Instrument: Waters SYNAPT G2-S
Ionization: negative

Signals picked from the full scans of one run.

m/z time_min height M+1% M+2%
934.501 16.47 4.7e2 - -
257.118 16.47 4.5e2 - -
152.922 16.52 7.8e2 - -
409.162 16.52 4.6e2 - -
158.917 16.58 7.5e3 15 -
236.822 16.58 1.3e3 - -
966.519 16.58 8.9e2 - -
806.466 16.58 8.6e2 - -
274.881 16.58 7.6e2 - -
194.995 16.58 6.4e2 - -
992.525 16.58 5.6e2 - -
253.052 16.58 4.3e2 - -
920.494 16.58 4.2e2 - -
293.070 16.63 1.1e4 - -
221.073 16.63 1.6e3 - -
428.995 16.63 6.9e2 - -
285.103 16.63 6.2e2 - -
295.075 16.63 4.2e2 - -
236.019 16.68 2.3e3 - -
877.344 16.68 1.9e3 77 36
808.480 16.68 1.2e3 - -
310.061 16.68 9.7e2 - -
361.033 16.68 6.1e2 - -
263.069 16.68 6.1e2 - -
219.095 16.68 6.1e2 - -
313.051 16.68 5.2e2 - -
156.924 16.68 4.7e2 - -
980.528 16.73 6.3e2 - -
936.516 16.73 5.8e2 - -
962.524 16.73 5.4e2 77 -
173.019 16.78 5.3e2 - -
950.527 16.83 8.8e2 - -
211.020 16.83 6.4e2 - -
395.101 16.83 4.8e2 - -
294.843 16.88 3.9e3 21 -
136.974 16.88 1.6e3 - -
976.536 16.88 9.0e2 66 -
229.006 16.88 6.2e2 - -
167.046 16.88 4.8e2 - -
292.845 16.88 4.7e2 - -
949.517 16.88 4.4e2 - -
309.033 16.96 1.3e3 - -
127.989 16.96 6.9e2 - -
187.030 16.96 6.1e2 - -
237.024 16.96 5.8e2 - -
964.536 16.96 4.5e2 - -
166.038 17.01 7.0e2 - -
990.544 17.01 6.4e2 47 -
932.525 17.06 1.0e3 - -
227.046 17.06 5.2e2 - -
143.936 17.06 4.2e2 - -
292.842 17.06 4.2e2 - -
919.375 17.11 2.0e3 68 40
978.546 17.11 7.7e2 50 -
873.387 17.11 4.8e2 67 -
400.977 17.11 4.3e2 - -
1004.555 17.16 6.0e2 - -
142.928 17.16 5.5e2 - -
508.961 17.16 5.4e2 - -
379.130 17.21 1.1e3 - -
946.536 17.21 5.4e2 - -
219.023 17.21 5.4e2 - -
325.047 17.21 4.9e2 - -
371.108 17.21 4.3e2 - -
987.431 17.26 8.6e2 72 -
93.001 17.26 5.4e2 - -
960.545 17.31 1.1e3 - -
129.928 17.31 4.3e2 - -
1006.570 17.36 6.2e2 - -
230.902 17.49 5.1e2 - -
170.985 17.49 4.5e2 - -
988.567 17.54 5.8e2 - -
313.124 17.54 5.2e2 - -
277.044 17.59 8.4e2 - -
1101.475 17.59 8.1e2 89 -
1034.589 17.59 7.3e2 - -
295.074 17.64 4.4e2 - -
377.136 17.69 5.9e2 - -
1048.602 17.69 5.4e2 82 -
1046.587 17.69 4.8e2 - -
249.059 17.74 6.8e2 - -
309.059 17.79 4.3e3 - -
1062.611 17.79 5.9e2 - -
270.110 17.79 5.0e2 - -
264.064 17.84 9.6e2 - -
788.686 17.84 6.0e2 - -
1059.444 17.92 5.8e2 77 56
344.010 17.92 5.4e2 - -
254.970 17.92 5.2e2 - -
281.073 17.97 5.5e2 - -
1101.476 18.02 9.2e2 82 -
1090.635 18.02 4.6e2 - -
179.006 18.07 5.5e2 - -
253.052 18.07 5.1e2 - -
637.357 18.17 4.6e2 - -
1103.477 18.22 4.7e2 - -
180.925 18.27 5.4e2 - -
379.019 18.27 5.4e2 - -
136.842 18.27 4.7e2 - -
431.028 18.33 5.1e2 - -
138.956 18.40 3.0e3 - -
397.081 18.40 5.8e2 - -
197.083 18.40 5.0e2 - -
180.048 18.40 4.5e2 - -
242.088 18.45 1.5e3 - -
267.048 18.50 5.0e2 - -
353.072 18.61 9.0e2 - -
307.045 18.61 6.5e2 - -
311.109 18.66 5.2e2 - -
201.956 18.71 5.6e2 - -
506.962 18.76 4.8e2 - -
134.846 18.81 1.2e3 - -
296.782 18.81 4.7e2 - -
276.860 18.81 4.2e2 - -
250.869 18.89 5.3e2 - -
104.915 18.89 5.0e2 - -
724.242 18.89 4.8e2 - -
157.843 18.89 4.3e2 - -
118.881 18.94 5.4e2 - -
250.054 18.94 5.2e2 - -
949.325 18.99 8.7e2 - -
207.064 18.99 8.1e2 - -
195.068 18.99 4.9e2 - -
150.985 18.99 4.7e2 - -
200.785 19.04 4.9e2 - -
465.135 19.14 1.7e3 - -
212.833 19.14 4.9e2 - -
203.867 19.19 8.3e2 - -
204.865 19.24 2.4e3 - -
102.919 19.24 1.1e3 - -
200.867 19.24 9.1e2 - -
164.834 19.24 8.9e2 - -
161.834 19.24 8.2e2 - -
158.834 19.24 7.9e2 - -
228.820 19.24 5.1e2 - -
351.092 19.24 4.5e2 - -
238.844 19.29 1.7e3 - -
202.866 19.29 1.5e3 - -
201.867 19.29 1.5e3 - -
198.869 19.29 1.4e3 - -
159.836 19.29 1.3e3 - -
306.807 19.29 1.3e3 - -
206.867 19.29 9.1e2 - -
231.847 19.29 9.1e2 - -
374.770 19.29 7.9e2 - -
170.882 19.29 7.1e2 - -
442.732 19.29 6.0e2 - -
333.013 19.29 5.9e2 - -
308.804 19.29 5.6e2 - -
353.013 19.29 4.2e2 - -
248.869 19.37 8.9e3 - -
316.832 19.37 5.5e3 7 -
180.908 19.37 3.5e3 - -
384.795 19.37 2.9e3 - -
452.757 19.37 1.8e3 - -
520.720 19.37 1.3e3 - -
588.684 19.37 8.1e2 - -
240.841 19.37 7.8e2 - -
604.652 19.37 6.8e2 - -
510.694 19.37 6.1e2 - -
292.880 19.37 5.7e2 - -
400.762 19.37 5.5e2 - -
332.800 19.37 4.8e2 - -
578.658 19.37 4.6e2 - -
656.645 19.37 4.6e2 - -
526.664 19.37 4.5e2 - -
112.944 19.42 8.4e3 3 10
156.955 19.42 9.7e2 - -
378.779 19.42 7.9e2 - -
536.688 19.42 7.3e2 - -
468.725 19.42 6.2e2 - -
264.838 19.42 5.4e2 - -
242.854 19.47 1.8e3 - -
226.883 19.47 1.0e3 - -
310.817 19.47 8.2e2 - -
172.967 19.47 6.5e2 - -
254.825 19.47 5.7e2 - -
186.862 19.47 4.5e2 - -
1064.262 19.62 4.9e2 58 -
